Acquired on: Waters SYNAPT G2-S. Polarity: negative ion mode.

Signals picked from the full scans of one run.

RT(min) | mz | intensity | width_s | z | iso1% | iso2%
0.70 | 145.061 | 1.5e3 | 24 | - | - | -
0.70 | 308.095 | 1.3e3 | 24 | - | - | -
0.76 | 127.003 | 2.1e3 | 17 | - | - | -
0.85 | 180.033 | 2.4e3 | 20 | - | - | -
0.85 | 143.034 | 2.3e3 | 33 | - | - | -
0.85 | 241.001 | 2.1e3 | 13 | - | - | -
0.85 | 133.050 | 2.1e3 | 37 | - | - | -
0.85 | 110.024 | 1.9e3 | 17 | - | - | -
0.85 | 365.031 | 1.6e3 | 20 | - | - | -
0.85 | 115.004 | 1.2e3 | 17 | - | - | -
0.85 | 127.051 | 1.1e3 | 29 | - | - | -
0.85 | 353.067 | 9.4e2 | 17 | - | - | -
0.85 | 130.051 | 6.7e2 | 25 | - | - | -
0.85 | 204.086 | 5.0e2 | 33 | - | - | -
0.91 | 363.014 | 4.6e2 | 15 | - | - | -
0.99 | 446.886 | 1.7e3 | 20 | - | - | -
0.99 | 194.959 | 1.3e3 | 20 | - | - | -
0.99 | 396.999 | 8.9e2 | 29 | - | - | -
0.99 | 324.927 | 5.6e2 | 17 | - | - | -
0.99 | 588.815 | 4.9e2 | 29 | - | - | -
0.99 | 387.991 | 4.3e2 | 15 | - | - | -
1.04 | 354.928 | 2.1e3 | 25 | - | - | -
1.04 | 363.876 | 1.9e3 | 17 | - | - | -
1.04 | 213.001 | 1.4e3 | 17 | - | - | -
1.04 | 292.956 | 1.3e3 | 17 | - | - | -
1.04 | 228.938 | 1.2e3 | 17 | - | - | -
1.04 | 199.940 | 8.7e2 | 20 | - | - | -
1.04 | 280.987 | 6.5e2 | 32 | - | - | -
1.04 | 168.889 | 6.2e2 | 20 | - | - | -
1.04 | 180.912 | 4.0e2 | 37 | - | - | -
1.10 | 248.968 | 2.2e3 | 15 | - | - | -
1.10 | 160.061 | 1.1e3 | 25 | - | - | -
1.10 | 170.045 | 1.1e3 | 24 | - | - | -
1.10 | 418.982 | 5.9e2 | 20 | - | - | -
1.18 | 194.048 | 2.2e3 | 17 | - | - | -
1.18 | 110.024 | 1.9e3 | 12 | - | - | -
1.18 | 359.093 | 1.7e3 | 13 | - | - | -
1.18 | 436.995 | 9.3e2 | 24 | - | - | -
1.18 | 265.090 | 7.2e2 | 29 | - | - | -
1.18 | 258.989 | 6.1e2 | 28 | - | - | -
1.18 | 561.194 | 5.6e2 | 17 | - | - | -
1.24 | 236.968 | 1.7e3 | 17 | - | - | -
1.24 | 315.067 | 1.7e3 | 20 | - | - | -
1.24 | 157.013 | 1.5e3 | 17 | - | - | -
1.24 | 287.038 | 1.3e3 | 17 | - | - | -
1.24 | 422.003 | 1.2e3 | 23 | - | - | -
1.24 | 206.986 | 9.3e2 | 25 | - | - | -
1.24 | 174.076 | 5.9e2 | 20 | - | - | -
1.32 | 353.990 | 2.0e3 | 17 | - | - | -
1.32 | 286.034 | 1.6e3 | 25 | - | - | -
1.32 | 194.976 | 1.5e3 | 17 | - | - | -
1.32 | 314.938 | 1.2e3 | 20 | - | - | -
1.32 | 322.066 | 9.5e2 | 17 | - | - | -
1.32 | 203.000 | 4.9e2 | 37 | - | - | -
1.32 | 186.929 | 3.7e2 | 28 | - | - | -
1.38 | 216.032 | 2.1e3 | 25 | - | - | -
1.38 | 293.084 | 2.1e3 | 23 | - | - | -
1.38 | 149.044 | 1.4e3 | 15 | - | - | -
1.38 | 258.041 | 1.3e3 | 17 | - | - | -
1.38 | 109.029 | 7.0e2 | 17 | - | - | -
1.46 | 209.055 | 2.2e3 | 28 | - | - | -
1.46 | 444.016 | 2.2e3 | 12 | - | - | -
1.46 | 347.941 | 1.7e3 | 20 | - | - | -
1.46 | 202.017 | 1.6e3 | 33 | - | - | -
1.46 | 103.040 | 1.6e3 | 25 | - | - | -
1.46 | 166.013 | 1.5e3 | 12 | - | - | -
1.46 | 392.053 | 1.1e3 | 15 | - | - | -
1.46 | 354.021 | 9.9e2 | 17 | - | - | -
1.46 | 259.079 | 8.6e2 | 20 | - | - | -
1.46 | 250.037 | 8.3e2 | 15 | - | - | -
1.46 | 130.086 | 7.6e2 | 15 | - | - | -
1.46 | 342.076 | 7.0e2 | 17 | - | - | -
1.46 | 116.928 | 5.8e2 | 41 | - | - | -
1.52 | 108.045 | 1.9e3 | 25 | - | - | -
1.52 | 335.050 | 1.5e3 | 25 | - | - | -
1.52 | 242.064 | 1.2e3 | 24 | - | - | -
1.57 | 311.033 | 1.3e3 | 16 | - | - | -
1.57 | 273.059 | 1.3e3 | 32 | - | - | -
1.57 | 570.040 | 1.3e3 | 16 | - | - | -
1.57 | 163.060 | 1.3e3 | 15 | - | - | -
1.57 | 377.019 | 1.1e3 | 16 | - | - | -
1.57 | 174.955 | 8.3e2 | 20 | - | - | -
1.57 | 163.025 | 6.5e2 | 37 | - | - | -
1.57 | 263.100 | 4.4e2 | 32 | - | - | -
1.57 | 145.930 | 4.1e2 | 23 | - | - | -
1.65 | 300.983 | 2.4e3 | 12 | - | - | -
1.65 | 157.076 | 1.9e3 | 12 | - | - | -
1.65 | 183.040 | 1.5e3 | 20 | - | - | -
1.65 | 213.087 | 1.5e3 | 32 | - | - | -
1.65 | 463.100 | 1.3e3 | 20 | - | - | -
1.65 | 145.050 | 9.4e2 | 24 | - | - | -
1.71 | 398.045 | 1.3e3 | 20 | - | - | -
1.79 | 327.081 | 2.1e3 | 12 | - | - | -
1.79 | 406.072 | 2.0e3 | 17 | - | - | -
1.79 | 154.050 | 1.2e3 | 12 | - | - | -
1.85 | 366.078 | 1.7e3 | 29 | - | - | -
1.85 | 101.024 | 1.6e3 | 20 | - | - | -
1.85 | 169.013 | 1.5e3 | 17 | - | - | -
1.85 | 345.078 | 1.4e3 | 20 | - | - | -
1.85 | 431.111 | 1.3e3 | 17 | - | - | -
